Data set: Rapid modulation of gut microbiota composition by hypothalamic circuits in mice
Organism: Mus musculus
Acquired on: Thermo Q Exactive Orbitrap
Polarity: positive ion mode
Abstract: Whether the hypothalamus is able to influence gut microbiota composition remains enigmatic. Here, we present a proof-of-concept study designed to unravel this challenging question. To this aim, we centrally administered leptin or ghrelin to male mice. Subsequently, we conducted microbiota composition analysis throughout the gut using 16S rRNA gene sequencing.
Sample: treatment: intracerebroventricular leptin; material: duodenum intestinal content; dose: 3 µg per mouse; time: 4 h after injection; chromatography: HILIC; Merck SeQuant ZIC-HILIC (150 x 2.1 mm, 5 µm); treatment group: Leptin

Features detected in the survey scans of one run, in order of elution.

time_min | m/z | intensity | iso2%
13.53 | 109.0761 | 7.3e4 | -
13.53 | 159.1129 | 5.9e4 | -
13.53 | 145.9854 | 5.6e4 | -
13.53 | 172.0967 | 4.3e4 | -
13.58 | 515.3550 | 2.5e5 | -
13.58 | 83.0404 | 2.2e5 | -
13.63 | 163.0713 | 1.0e6 | -
13.63 | 368.2290 | 1.0e6 | -
13.63 | 138.1026 | 9.8e5 | -
13.63 | 79.9898 | 8.1e5 | -
13.63 | 373.2806 | 5.7e5 | -
13.63 | 545.3295 | 2.1e5 | -
13.63 | 373.2554 | 1.7e5 | -
13.63 | 264.1186 | 1.5e5 | -
13.63 | 114.0553 | 1.2e5 | -
13.63 | 376.2956 | 1.2e5 | -
13.63 | 110.0570 | 1.2e5 | -
13.63 | 166.0805 | 1.1e5 | -
13.63 | 357.3553 | 1.0e5 | -
13.63 | 125.1074 | 8.6e4 | -
13.63 | 645.3720 | 7.8e4 | -
13.63 | 177.0870 | 4.4e4 | -
13.68 | 387.2710 | 1.0e6 | -
13.68 | 275.1347 | 9.6e5 | -
13.68 | 456.3177 | 7.6e5 | -
13.68 | 169.0971 | 6.3e5 | -
13.68 | 532.3187 | 2.4e5 | -
13.68 | 608.0891 | 1.8e5 | -
13.68 | 182.0924 | 1.4e5 | -
13.68 | 451.2660 | 1.1e5 | -
13.68 | 152.0541 | 1.1e5 | -
13.68 | 114.0728 | 1.0e5 | -
13.68 | 300.2014 | 7.1e4 | -
13.68 | 118.0902 | 7.0e4 | -
13.68 | 165.1022 | 7.0e4 | -
13.68 | 81.0253 | 5.6e4 | -
13.68 | 73.0842 | 5.5e4 | -
13.68 | 199.1804 | 5.2e4 | -
13.68 | 190.1186 | 5.2e4 | -
13.68 | 233.1065 | 4.3e4 | -
13.68 | 77.0364 | 4.0e4 | -
13.74 | 517.3343 | 9.3e4 | -
13.74 | 348.1511 | 5.4e4 | -
13.79 | 261.1191 | 6.3e5 | -
13.79 | 283.1011 | 1.7e5 | -
13.79 | 123.0996 | 1.3e5 | -
13.79 | 416.2864 | 1.2e5 | -
13.79 | 430.3019 | 1.2e5 | -
13.79 | 513.3395 | 8.9e4 | -
13.79 | 114.0741 | 8.6e4 | -
13.79 | 495.2556 | 7.4e4 | -
13.79 | 192.1019 | 7.3e4 | -
13.79 | 228.6626 | 5.9e4 | -
13.79 | 102.1278 | 4.9e4 | -
13.79 | 100.0393 | 4.9e4 | -
13.79 | 146.0601 | 4.8e4 | -
13.79 | 192.0766 | 4.3e4 | -
13.79 | 271.1760 | 4.2e4 | -
13.79 | 95.0635 | 4.2e4 | -
13.84 | 74.0965 | 1.6e6 | -
13.84 | 437.2504 | 1.4e6 | -
13.84 | 123.0552 | 1.1e6 | -
13.84 | 141.1134 | 8.7e5 | -
13.84 | 374.1819 | 7.0e5 | -
13.84 | 136.0482 | 4.6e5 | -
13.84 | 219.1288 | 2.1e5 | -
13.84 | 474.2919 | 1.6e5 | -
13.84 | 291.1295 | 1.5e5 | -
13.84 | 321.1400 | 1.3e5 | -
13.84 | 204.0866 | 1.1e5 | -
13.84 | 348.0700 | 1.1e5 | -
13.84 | 514.2436 | 8.4e4 | -
13.84 | 180.9898 | 8.2e4 | -
13.84 | 425.3368 | 5.7e4 | -
13.84 | 122.0601 | 5.6e4 | -
13.84 | 142.9480 | 5.4e4 | -
13.84 | 126.0914 | 5.4e4 | -
13.84 | 238.0993 | 5.1e4 | -
13.84 | 147.0845 | 4.9e4 | -
13.84 | 409.3137 | 4.4e4 | -
13.84 | 400.2953 | 4.2e4 | -
13.90 | 190.0822 | 3.8e5 | -
13.90 | 560.3191 | 3.4e5 | -
13.90 | 375.2134 | 1.6e5 | -
13.90 | 173.0784 | 1.1e5 | -
13.90 | 148.0426 | 6.8e4 | -
13.90 | 152.0220 | 6.3e4 | -
13.90 | 455.2607 | 5.1e4 | -
13.95 | 193.0819 | 1.0e6 | -
13.95 | 234.1083 | 6.5e5 | -
13.95 | 345.2493 | 4.7e5 | -
13.95 | 294.1292 | 1.6e5 | -
13.95 | 371.2650 | 8.5e4 | -
13.95 | 118.0651 | 7.7e4 | -
13.95 | 426.3209 | 6.2e4 | -
13.95 | 131.1204 | 5.5e4 | -
13.95 | 127.0503 | 4.4e4 | -
13.95 | 310.3099 | 4.2e4 | -
14.00 | 303.1449 | 2.8e5 | -
14.00 | 340.1975 | 2.6e5 | -
14.00 | 245.1859 | 2.3e5 | -
14.00 | 425.2504 | 1.9e5 | -
14.00 | 360.1662 | 1.8e5 | -
14.00 | 411.2348 | 1.4e5 | -
14.06 | 266.1623 | 2.1e5 | -
14.06 | 302.2183 | 2.0e5 | -
14.06 | 151.0865 | 6.0e4 | -
14.11 | 122.0844 | 1.6e6 | -
14.11 | 121.0648 | 9.8e5 | -
14.11 | 70.0653 | 2.9e5 | -
14.11 | 87.0441 | 2.1e5 | -
14.11 | 391.2368 | 1.3e5 | -
14.11 | 132.0963 | 1.1e5 | -
14.11 | 351.1505 | 1.0e5 | -
14.11 | 470.3080 | 7.9e4 | -
14.11 | 405.2277 | 7.6e4 | -
14.11 | 103.0543 | 5.2e4 | -
14.11 | 403.2548 | 5.1e4 | -
14.11 | 199.1077 | 4.8e4 | -
14.17 | 456.2926 | 4.7e5 | -
14.17 | 220.0927 | 4.7e5 | -
14.17 | 460.3126 | 3.6e5 | -
14.17 | 379.1455 | 3.0e5 | -
14.17 | 375.2597 | 2.1e5 | -
14.17 | 398.2033 | 7.7e4 | -
14.17 | 158.9640 | 5.0e4 | -
14.22 | 614.3868 | 7.4e5 | -
14.22 | 114.0627 | 3.9e5 | -
14.22 | 363.2056 | 3.4e5 | -
14.22 | 228.6499 | 1.7e5 | -
14.22 | 486.3032 | 1.4e5 | -
14.22 | 378.1617 | 1.1e5 | -
14.22 | 441.2451 | 9.3e4 | -
14.22 | 417.2450 | 8.0e4 | -
14.22 | 427.2294 | 7.9e4 | -
14.22 | 143.1179 | 6.5e4 | -
14.22 | 178.1226 | 6.3e4 | -
14.22 | 86.0236 | 5.2e4 | -
14.27 | 545.3040 | 5.8e5 | -
14.27 | 301.1867 | 4.6e5 | -
14.27 | 482.2719 | 2.2e5 | -
14.27 | 389.2504 | 1.0e5 | -
14.27 | 132.1131 | 5.4e4 | -
14.33 | 359.2649 | 1.0e6 | -
14.33 | 342.1557 | 4.3e5 | -
14.33 | 430.2769 | 3.3e5 | -
14.33 | 370.2081 | 1.8e5 | -
14.33 | 110.0597 | 1.1e5 | -
14.33 | 181.9882 | 1.1e5 | -
14.33 | 209.9460 | 7.0e4 | -
14.33 | 397.2192 | 5.6e4 | -
14.33 | 80.9480 | 4.1e4 | -
14.38 | 137.0458 | 1.6e6 | -
14.38 | 331.2335 | 7.2e5 | -
14.38 | 373.2553 | 5.4e5 | -
14.38 | 274.2122 | 3.3e5 | -
14.38 | 536.2541 | 3.1e5 | -
14.38 | 173.0921 | 1.3e5 | -
14.38 | 155.0814 | 9.2e4 | -
14.38 | 190.1074 | 8.9e4 | -
14.38 | 213.1232 | 7.5e4 | -
14.38 | 475.7761 | 7.3e4 | -
14.38 | 467.2610 | 6.5e4 | -
14.38 | 146.0964 | 6.3e4 | -
14.38 | 277.1139 | 6.3e4 | -
14.38 | 208.1192 | 6.2e4 | -
14.38 | 148.9934 | 5.9e4 | -
14.38 | 222.1488 | 5.6e4 | -
14.38 | 166.0725 | 5.2e4 | -
14.38 | 228.1956 | 5.0e4 | -
14.38 | 154.0862 | 4.5e4 | -
14.38 | 158.0811 | 4.4e4 | -
14.38 | 123.9408 | 4.3e4 | -
14.44 | 340.1975 | 1.2e6 | -
14.44 | 269.1605 | 1.2e6 | -
14.44 | 141.1134 | 8.2e5 | -
14.44 | 227.1250 | 5.8e5 | -
14.44 | 354.2131 | 5.5e5 | -
14.44 | 107.9669 | 1.9e5 | -
14.44 | 114.0334 | 1.6e5 | -
14.44 | 114.0554 | 1.1e5 | -
14.44 | 90.9766 | 9.1e4 | -
14.44 | 142.0264 | 8.8e4 | -
14.44 | 166.1218 | 8.7e4 | -
14.44 | 241.6577 | 7.5e4 | -
14.44 | 431.1703 | 5.9e4 | -
14.44 | 135.0916 | 5.0e4 | -
14.49 | 287.1169 | 1.9e6 | -
14.49 | 86.0964 | 7.9e5 | -
14.49 | 403.2294 | 2.6e5 | -
14.49 | 388.2547 | 2.1e5 | -
14.49 | 607.2296 | 1.6e5 | -
14.49 | 138.1157 | 1.4e5 | -
14.49 | 154.0974 | 1.3e5 | -
14.49 | 134.1061 | 1.1e5 | -
14.49 | 389.2390 | 8.0e4 | -
14.49 | 146.1652 | 5.6e4 | -
14.49 | 136.0426 | 5.5e4 | -
14.49 | 219.1339 | 4.6e4 | -
14.54 | 326.1819 | 1.2e5 | -
